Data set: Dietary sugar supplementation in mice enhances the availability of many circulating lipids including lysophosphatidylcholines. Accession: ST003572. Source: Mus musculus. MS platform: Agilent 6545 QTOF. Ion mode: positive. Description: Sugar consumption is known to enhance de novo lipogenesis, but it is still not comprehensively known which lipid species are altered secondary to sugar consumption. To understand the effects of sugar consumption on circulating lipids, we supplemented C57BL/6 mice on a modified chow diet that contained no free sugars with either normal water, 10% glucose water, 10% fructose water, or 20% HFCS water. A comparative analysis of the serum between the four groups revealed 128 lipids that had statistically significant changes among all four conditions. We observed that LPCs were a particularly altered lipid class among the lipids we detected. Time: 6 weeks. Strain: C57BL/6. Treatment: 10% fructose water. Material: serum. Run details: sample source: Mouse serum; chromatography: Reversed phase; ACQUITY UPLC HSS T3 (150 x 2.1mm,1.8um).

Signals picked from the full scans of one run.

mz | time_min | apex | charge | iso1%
299.3 | 24.06 | 4.9e2 | - | -
798.7 | 24.06 | 4.2e2 | - | -
231.2 | 24.06 | 3.9e2 | - | -
672.4 | 24.06 | 3.1e2 | - | -
273.3 | 24.07 | 1.4e3 | 1 | 26
177.2 | 24.07 | 8.3e2 | - | -
484.4 | 24.07 | 5.2e2 | - | -
205.2 | 24.08 | 1.2e3 | - | -
864.7 | 24.08 | 4.8e2 | - | -
191.2 | 24.08 | 4.7e2 | - | -
234.2 | 24.08 | 3.7e2 | - | -
221.2 | 24.08 | 8.6e2 | - | -
260.2 | 24.08 | 5.9e2 | - | -
751.6 | 24.08 | 5.6e2 | - | -
1416.2 | 24.08 | 5.2e2 | 1 | 105
908.8 | 24.09 | 1.2e3 | - | -
1012.9 | 24.09 | 1.0e3 | 1 | 74
283.3 | 24.09 | 9.1e2 | - | -
1000.9 | 24.09 | 8.7e2 | - | -
515.4 | 24.09 | 6.7e2 | - | -
225.2 | 24.09 | 4.9e2 | - | -
954.8 | 24.10 | 8.6e2 | 1 | 91
979.9 | 24.10 | 4.4e2 | - | -
429.4 | 24.10 | 4.0e2 | - | -
914.8 | 24.10 | 3.3e2 | - | -
777.5 | 24.11 | 4.1e2 | - | -
804.6 | 24.12 | 6.7e2 | - | -
908.9 | 24.12 | 5.1e2 | 1 | 51
952.8 | 24.12 | 5.0e2 | 1 | 64
487.4 | 24.12 | 3.9e2 | - | -
940.8 | 24.12 | 3.1e2 | - | -
838.8 | 24.13 | 5.2e2 | 1 | 71
1024.9 | 24.13 | 4.6e2 | 1 | 96
638.6 | 24.13 | 4.7e2 | - | -
284.3 | 24.13 | 3.2e2 | - | -
916.8 | 24.14 | 1.2e3 | 1 | 82
283.3 | 24.14 | 9.3e2 | - | -
707.6 | 24.14 | 8.4e2 | 1 | 43
895.8 | 24.14 | 5.8e2 | - | -
733.6 | 24.15 | 1.0e3 | 1 | 71
647.6 | 24.15 | 6.6e2 | - | -
529.4 | 24.15 | 3.4e2 | - | -
712.6 | 24.17 | 4.9e2 | - | -
211.2 | 24.18 | 3.9e2 | - | -
1573.4 | 24.18 | 5.1e2 | 1 | 139
746.7 | 24.20 | 3.9e2 | - | -
194.2 | 24.21 | 7.4e2 | - | -
150.1 | 24.22 | 1.4e3 | - | -
299.3 | 24.22 | 1.3e3 | - | -
760.7 | 24.22 | 8.5e2 | 1 | 55
395.4 | 24.22 | 6.0e2 | - | -
152.2 | 24.22 | 5.6e2 | - | -
663.5 | 24.22 | 5.0e2 | - | -
1363.2 | 24.22 | 4.6e2 | 1 | 109
285.3 | 24.23 | 1.5e3 | - | -
187.1 | 24.23 | 1.5e3 | - | -
271.2 | 24.23 | 1.4e3 | - | -
173.1 | 24.23 | 1.2e3 | - | -
327.3 | 24.23 | 8.9e2 | - | -
303.2 | 24.23 | 5.7e2 | - | -
699.6 | 24.23 | 5.7e2 | - | -
529.5 | 24.23 | 4.1e2 | - | -
256.3 | 24.23 | 5.8e2 | - | -
301.3 | 24.23 | 5.3e2 | - | -
255.2 | 24.24 | 1.1e3 | - | -
241.2 | 24.24 | 6.7e2 | - | -
202.2 | 24.24 | 6.5e2 | - | -
936.8 | 24.28 | 7.7e2 | 1 | 36
1647.4 | 24.28 | 3.5e2 | 1 | 118
702.6 | 24.28 | 5.1e2 | - | -
1650.4 | 24.28 | 3.8e2 | - | -
746.7 | 24.28 | 3.2e2 | - | -
936.8 | 24.29 | 8.3e2 | 1 | 33
712.6 | 24.29 | 6.3e2 | - | -
1055.9 | 24.29 | 6.1e2 | 1 | 63
1143.0 | 24.29 | 5.2e2 | - | -
792.6 | 24.29 | 3.7e2 | - | -
922.9 | 24.30 | 1.3e3 | 1 | 56
937.8 | 24.30 | 5.9e2 | 1 | 45
836.6 | 24.30 | 2.7e2 | - | -
909.8 | 24.31 | 1.2e3 | - | -
910.8 | 24.31 | 1.2e3 | 1 | 55
956.9 | 24.31 | 1.2e3 | 1 | 78
1014.9 | 24.31 | 1.0e3 | 1 | 93
883.8 | 24.31 | 6.6e2 | - | -
678.6 | 24.32 | 1.4e3 | 1 | 69
744.6 | 24.32 | 1.2e3 | - | -
711.5 | 24.32 | 9.5e2 | - | -
935.8 | 24.32 | 5.7e2 | 1 | 86
980.9 | 24.32 | 3.8e2 | 1 | 97
382.4 | 24.32 | 3.8e2 | - | -
1006.9 | 24.32 | 3.8e2 | - | -
502.4 | 24.32 | 3.4e2 | - | -
1145.0 | 24.32 | 3.2e2 | - | -
964.9 | 24.33 | 5.4e2 | - | -
1026.9 | 24.33 | 4.5e2 | 1 | 76
283.3 | 24.33 | 1.1e3 | - | -
487.4 | 24.33 | 4.6e2 | - | -
478.4 | 24.33 | 3.7e2 | - | -
381.4 | 24.34 | 1.1e3 | - | -
747.6 | 24.34 | 1.1e3 | 1 | 61
748.5 | 24.35 | 4.3e2 | - | -
721.6 | 24.36 | 1.7e3 | 1 | 44
687.6 | 24.37 | 1.4e3 | 1 | 68
765.6 | 24.37 | 4.3e2 | - | -
529.4 | 24.37 | 3.2e2 | - | -
1358.2 | 24.38 | 6.8e2 | 1 | 109
730.6 | 24.38 | 5.4e2 | - | -
672.4 | 24.38 | 3.8e2 | - | -
1294.1 | 24.40 | 5.9e2 | 1 | 128
892.8 | 24.40 | 4.9e2 | 1 | 69
301.3 | 24.40 | 4.0e2 | - | -
1056.0 | 24.40 | 3.4e2 | - | -
918.8 | 24.41 | 4.5e2 | 1 | 72
275.3 | 24.42 | 5.1e2 | - | -
151.1 | 24.42 | 1.5e3 | - | -
207.2 | 24.42 | 1.3e3 | 1 | 22
235.2 | 24.42 | 1.1e3 | - | -
285.3 | 24.42 | 9.7e2 | - | -
395.4 | 24.42 | 4.0e2 | - | -
261.3 | 24.43 | 1.7e3 | 1 | 30
221.2 | 24.43 | 1.5e3 | - | -
299.3 | 24.43 | 1.0e3 | - | -
283.3 | 24.43 | 1.0e3 | - | -
191.2 | 24.43 | 9.0e2 | - | -
663.5 | 24.43 | 6.5e2 | - | -
737.7 | 24.43 | 5.4e2 | - | -
367.3 | 24.43 | 5.2e2 | - | -
391.3 | 24.43 | 3.1e2 | - | -
788.5 | 24.43 | 2.7e2 | - | -
150.1 | 24.44 | 8.9e2 | - | -
1315.2 | 24.44 | 8.0e2 | 1 | 93
327.3 | 24.44 | 6.3e2 | - | -
164.2 | 24.44 | 5.4e2 | - | -
313.3 | 24.45 | 1.6e3 | 1 | 31
159.1 | 24.45 | 1.1e3 | - | -
187.1 | 24.45 | 9.8e2 | - | -
173.1 | 24.45 | 7.5e2 | - | -
255.2 | 24.45 | 6.3e2 | - | -
647.6 | 24.45 | 5.0e2 | 1 | 52
836.7 | 24.45 | 4.7e2 | - | -
221.2 | 24.46 | 1.5e3 | - | -
271.2 | 24.46 | 7.8e2 | - | -
482.4 | 24.47 | 3.2e2 | - | -
836.8 | 24.47 | 5.8e2 | 1 | 72
241.2 | 24.47 | 4.5e2 | - | -
213.2 | 24.49 | 2.8e2 | - | -
888.8 | 24.50 | 9.2e2 | 1 | 83
862.8 | 24.52 | 1.1e3 | 1 | 74
283.3 | 24.52 | 8.8e2 | - | -
880.8 | 24.52 | 4.4e2 | - | -
914.9 | 24.52 | 4.4e2 | - | -
990.9 | 24.52 | 3.5e2 | 1 | 90
1002.9 | 24.53 | 9.9e2 | 1 | 63
959.9 | 24.53 | 8.1e2 | 1 | 35
1044.0 | 24.53 | 7.4e2 | 1 | 76
984.9 | 24.53 | 3.1e2 | - | -
526.4 | 24.53 | 3.0e2 | - | -
1346.2 | 24.54 | 1.4e3 | 1 | 99
880.8 | 24.54 | 7.3e2 | 1 | 56
701.6 | 24.54 | 6.0e2 | 1 | 72
1017.0 | 24.54 | 5.5e2 | - | -
713.6 | 24.54 | 4.6e2 | - | -
950.9 | 24.54 | 4.5e2 | - | -
964.9 | 24.55 | 1.4e3 | 1 | 61
283.3 | 24.55 | 1.3e3 | - | -
976.9 | 24.55 | 9.2e2 | 1 | 66
1034.9 | 24.55 | 5.6e2 | 1 | 74
990.9 | 24.55 | 4.2e2 | 1 | 77
744.5 | 24.55 | 3.6e2 | - | -
915.9 | 24.55 | 3.2e2 | - | -
938.9 | 24.56 | 1.5e3 | 1 | 62
958.9 | 24.56 | 1.3e3 | - | -
1372.2 | 24.56 | 9.2e2 | 1 | 99
1008.9 | 24.56 | 7.1e2 | 1 | 66
1029.0 | 24.56 | 5.2e2 | 1 | 69
908.9 | 24.56 | 4.3e2 | - | -
663.5 | 24.57 | 3.2e2 | - | -
516.4 | 24.57 | 3.2e2 | - | -
714.6 | 24.59 | 7.8e2 | - | -
440.4 | 24.59 | 4.1e2 | - | -
482.4 | 24.59 | 3.1e2 | - | -
744.7 | 24.60 | 1.6e3 | 1 | 49
1334.2 | 24.60 | 5.5e2 | 1 | 94
1360.2 | 24.60 | 4.8e2 | 1 | 101
478.4 | 24.60 | 3.8e2 | - | -
1032.0 | 24.60 | 3.0e2 | - | -
980.6 | 24.60 | 2.5e2 | - | -
765.6 | 24.61 | 4.0e2 | - | -
227.2 | 24.61 | 3.1e2 | - | -
849.5 | 24.61 | 3.0e2 | - | -
502.4 | 24.61 | 2.9e2 | - | -
1323.2 | 24.62 | 5.6e2 | - | -
1348.2 | 24.63 | 8.8e2 | 1 | 103
1046.0 | 24.63 | 4.0e2 | - | -
1055.9 | 24.63 | 3.9e2 | - | -
381.4 | 24.64 | 1.0e3 | - | -
281.2 | 24.64 | 5.2e2 | - | -
1336.2 | 24.64 | 5.1e2 | 1 | 94
920.9 | 24.65 | 3.6e2 | - | -
946.9 | 24.65 | 3.2e2 | - | -
179.2 | 24.65 | 2.9e2 | - | -
711.6 | 24.66 | 4.9e2 | - | -
281.3 | 24.67 | 3.0e2 | - | -
914.9 | 24.68 | 3.5e2 | - | -
677.6 | 24.70 | 2.9e2 | - | -
916.9 | 24.71 | 1.6e3 | - | -
864.8 | 24.71 | 1.6e3 | 1 | 77
960.9 | 24.71 | 1.5e3 | 1 | 53
283.3 | 24.71 | 1.3e3 | - | -
934.9 | 24.71 | 1.2e3 | 1 | 67
699.6 | 24.71 | 7.6e2 | 1 | 39
986.9 | 24.71 | 7.1e2 | 1 | 81
942.9 | 24.71 | 6.3e2 | - | -
1350.2 | 24.71 | 5.6e2 | 1 | 96
1001.0 | 24.71 | 3.5e2 | - | -
673.6 | 24.71 | 1.4e3 | 1 | 42
948.9 | 24.71 | 5.0e2 | - | -
974.9 | 24.71 | 4.8e2 | - | -
1046.0 | 24.71 | 3.7e2 | - | -
864.5 | 24.71 | 3.4e2 | - | -
163.1 | 24.72 | 7.0e2 | - | -
239.2 | 24.72 | 3.4e2 | - | -
917.9 | 24.73 | 1.0e3 | 1 | 35
720.7 | 24.73 | 9.0e2 | 1 | 62
207.2 | 24.75 | 6.7e2 | - | -
299.3 | 24.75 | 5.8e2 | - | -
391.3 | 24.75 | 3.8e2 | - | -
190.2 | 24.75 | 2.6e2 | - | -
651.6 | 24.76 | 1.4e3 | 1 | 51
273.3 | 24.76 | 1.3e3 | - | -
151.1 | 24.76 | 9.5e2 | - | -
159.1 | 24.76 | 6.9e2 | - | -
150.1 | 24.76 | 4.9e2 | - | -
482.4 | 24.76 | 3.7e2 | - | -
438.4 | 24.76 | 3.4e2 | - | -
201.2 | 24.76 | 1.3e3 | - | -
165.2 | 24.76 | 1.1e3 | - | -
313.3 | 24.76 | 7.9e2 | - | -
663.5 | 24.76 | 4.8e2 | - | -
992.9 | 24.76 | 4.7e2 | - | -
173.1 | 24.76 | 4.2e2 | - | -
287.3 | 24.77 | 1.6e3 | 1 | 29
193.2 | 24.77 | 1.3e3 | - | -
179.2 | 24.77 | 8.5e2 | - | -
285.3 | 24.77 | 6.9e2 | - | -
221.2 | 24.77 | 6.5e2 | - | -
737.7 | 24.77 | 5.8e2 | - | -
235.2 | 24.77 | 5.3e2 | - | -
233.2 | 24.78 | 1.5e3 | - | -
219.2 | 24.78 | 1.4e3 | - | -
187.1 | 24.78 | 7.7e2 | - | -
261.3 | 24.78 | 6.9e2 | - | -
738.7 | 24.78 | 5.5e2 | - | -
189.2 | 24.79 | 1.6e3 | - | -
247.2 | 24.79 | 1.5e3 | 1 | 28
217.2 | 24.79 | 1.3e3 | - | -
205.2 | 24.79 | 9.4e2 | - | -
271.2 | 24.79 | 5.5e2 | - | -
231.2 | 24.79 | 4.2e2 | - | -
1293.2 | 24.80 | 4.1e2 | 1 | 104
993.9 | 24.81 | 5.7e2 | - | -
191.2 | 24.81 | 4.1e2 | - | -
445.4 | 24.82 | 3.1e2 | - | -
994.9 | 24.83 | 3.7e2 | - | -
283.3 | 24.84 | 1.2e3 | - | -
689.6 | 24.84 | 3.7e2 | - | -
1272.2 | 24.85 | 9.1e2 | 1 | 100
239.2 | 24.85 | 4.5e2 | - | -
257.3 | 24.85 | 4.0e2 | - | -
692.6 | 24.85 | 3.7e2 | - | -
647.6 | 24.85 | 2.6e2 | - | -
746.7 | 24.86 | 4.1e2 | - | -
788.5 | 24.90 | 2.8e2 | - | -
239.2 | 24.91 | 5.2e2 | - | -
1034.0 | 24.91 | 3.8e2 | 1 | 83
980.6 | 24.91 | 3.0e2 | - | -
385.4 | 24.91 | 6.2e2 | - | -
1016.0 | 24.91 | 4.9e2 | - | -
908.6 | 24.91 | 2.9e2 | - | -
944.9 | 24.92 | 1.2e3 | - | -
945.9 | 24.92 | 1.1e3 | - | -
1003.0 | 24.92 | 6.8e2 | 1 | 65
893.5 | 24.92 | 2.5e2 | - | -
989.0 | 24.93 | 1.6e3 | 1 | 75
923.8 | 24.93 | 4.4e2 | - | -
971.9 | 24.93 | 4.0e2 | - | -
656.5 | 24.93 | 3.5e2 | - | -
619.6 | 24.93 | 3.0e2 | - | -
1015.0 | 24.94 | 7.9e2 | - | -
671.7 | 24.94 | 4.0e2 | - | -
482.4 | 24.94 | 3.3e2 | - | -
440.4 | 24.95 | 4.9e2 | - | -
946.9 | 24.95 | 4.5e2 | - | -
977.0 | 24.96 | 6.1e2 | 1 | 70
656.6 | 24.96 | 4.2e2 | - | -
864.5 | 24.96 | 2.9e2 | - | -
766.5 | 24.96 | 2.6e2 | - | -
722.5 | 24.97 | 2.4e2 | - | -
398.4 | 25.01 | 5.4e2 | - | -
478.4 | 25.03 | 4.7e2 | - | -
766.5 | 25.03 | 2.4e2 | - | -
397.4 | 25.05 | 1.7e3 | - | -
696.7 | 25.05 | 8.6e2 | - | -
722.5 | 25.05 | 2.6e2 | - | -
862.9 | 25.06 | 8.8e2 | - | -
820.5 | 25.06 | 3.2e2 | - | -
239.2 | 25.07 | 6.1e2 | - | -
697.7 | 25.08 | 4.0e2 | - | -
700.4 | 25.08 | 3.7e2 | - | -
863.9 | 25.10 | 4.4e2 | - | -
908.6 | 25.10 | 3.1e2 | - | -
438.4 | 25.10 | 2.8e2 | - | -
1017.0 | 25.11 | 9.5e2 | 1 | 77
239.2 | 25.11 | 5.0e2 | - | -
972.9 | 25.11 | 4.0e2 | 1 | 97
946.9 | 25.12 | 1.3e3 | 1 | 75
1031.0 | 25.12 | 3.0e2 | - | -
671.7 | 25.13 | 7.0e2 | - | -
991.0 | 25.14 | 7.6e2 | 1 | 75
920.9 | 25.15 | 9.8e2 | 1 | 60
1195.1 | 25.15 | 8.6e2 | 1 | 76
670.7 | 25.15 | 1.0e3 | - | -
765.6 | 25.15 | 5.3e2 | - | -
788.5 | 25.15 | 3.4e2 | - | -
744.5 | 25.15 | 2.7e2 | - | -
880.6 | 25.15 | 2.5e2 | - | -
227.2 | 25.16 | 5.6e2 | - | -
488.4 | 25.16 | 4.4e2 | - | -
526.4 | 25.18 | 3.3e2 | - | -
515.4 | 25.19 | 1.1e3 | - | -
678.5 | 25.21 | 3.8e2 | - | -
283.3 | 25.22 | 1.1e3 | - | -
438.4 | 25.22 | 3.2e2 | - | -
634.5 | 25.23 | 3.5e2 | - | -
239.2 | 25.24 | 5.3e2 | - | -
792.6 | 25.24 | 4.6e2 | - | -
473.4 | 25.25 | 4.2e2 | - | -
849.5 | 25.25 | 3.1e2 | - | -
700.4 | 25.25 | 3.3e2 | - | -
515.4 | 25.27 | 1.1e3 | - | -
805.5 | 25.27 | 3.1e2 | - | -
836.6 | 25.28 | 3.5e2 | - | -
482.4 | 25.30 | 3.6e2 | - | -
820.5 | 25.30 | 2.7e2 | - | -
893.5 | 25.31 | 2.8e2 | - | -
936.6 | 25.32 | 3.8e2 | - | -
952.6 | 25.34 | 2.8e2 | - | -
570.5 | 25.35 | 3.3e2 | - | -
980.6 | 25.35 | 2.9e2 | - | -
656.4 | 25.36 | 3.1e2 | - | -
1263.2 | 25.37 | 7.1e2 | 1 | 115
722.5 | 25.37 | 3.3e2 | - | -
502.4 | 25.39 | 5.0e2 | - | -
515.4 | 25.42 | 1.3e3 | - | -
429.4 | 25.42 | 6.0e2 | - | -
283.3 | 25.44 | 1.2e3 | - | -
370.4 | 25.44 | 4.0e2 | - | -
526.4 | 25.51 | 3.4e2 | - | -
722.5 | 25.51 | 2.9e2 | - | -
438.4 | 25.52 | 2.5e2 | - | -
766.5 | 25.52 | 2.4e2 | - | -
700.4 | 25.53 | 2.9e2 | - | -
744.5 | 25.54 | 2.8e2 | - | -
515.4 | 25.55 | 1.2e3 | - | -
820.5 | 25.57 | 3.0e2 | - | -
766.5 | 25.60 | 2.5e2 | - | -
488.4 | 25.63 | 4.6e2 | - | -
478.4 | 25.64 | 5.0e2 | - | -
257.2 | 25.64 | 3.0e2 | - | -
836.6 | 25.67 | 3.1e2 | - | -
788.5 | 25.68 | 2.5e2 | - | -
370.4 | 25.69 | 3.3e2 | - | -
980.6 | 25.70 | 2.8e2 | - | -
283.3 | 25.71 | 1.4e3 | - | -
639.6 | 25.72 | 3.4e2 | - | -
792.6 | 25.73 | 4.1e2 | - | -
700.4 | 25.74 | 2.9e2 | - | -
672.4 | 25.77 | 4.0e2 | - | -
283.3 | 25.80 | 1.1e3 | - | -
502.4 | 25.81 | 6.6e2 | - | -
515.4 | 25.85 | 1.3e3 | - | -
936.6 | 25.85 | 3.9e2 | - | -
849.5 | 25.89 | 3.3e2 | - | -
239.2 | 25.96 | 5.5e2 | - | -
283.3 | 26.00 | 1.0e3 | - | -
672.4 | 26.00 | 4.2e2 | - | -
678.5 | 26.02 | 2.8e2 | - | -
836.6 | 26.09 | 3.1e2 | - | -
744.5 | 26.09 | 2.4e2 | - | -
530.4 | 26.11 | 2.4e2 | - | -
820.5 | 26.13 | 3.3e2 | - | -
283.3 | 26.16 | 1.2e3 | - | -
788.5 | 26.17 | 2.7e2 | - | -
766.5 | 26.17 | 2.4e2 | - | -
515.4 | 26.20 | 1.3e3 | - | -
530.4 | 26.20 | 3.1e2 | - | -
748.5 | 26.21 | 5.0e2 | - | -
672.4 | 26.21 | 3.6e2 | - | -
908.6 | 26.22 | 3.2e2 | - | -
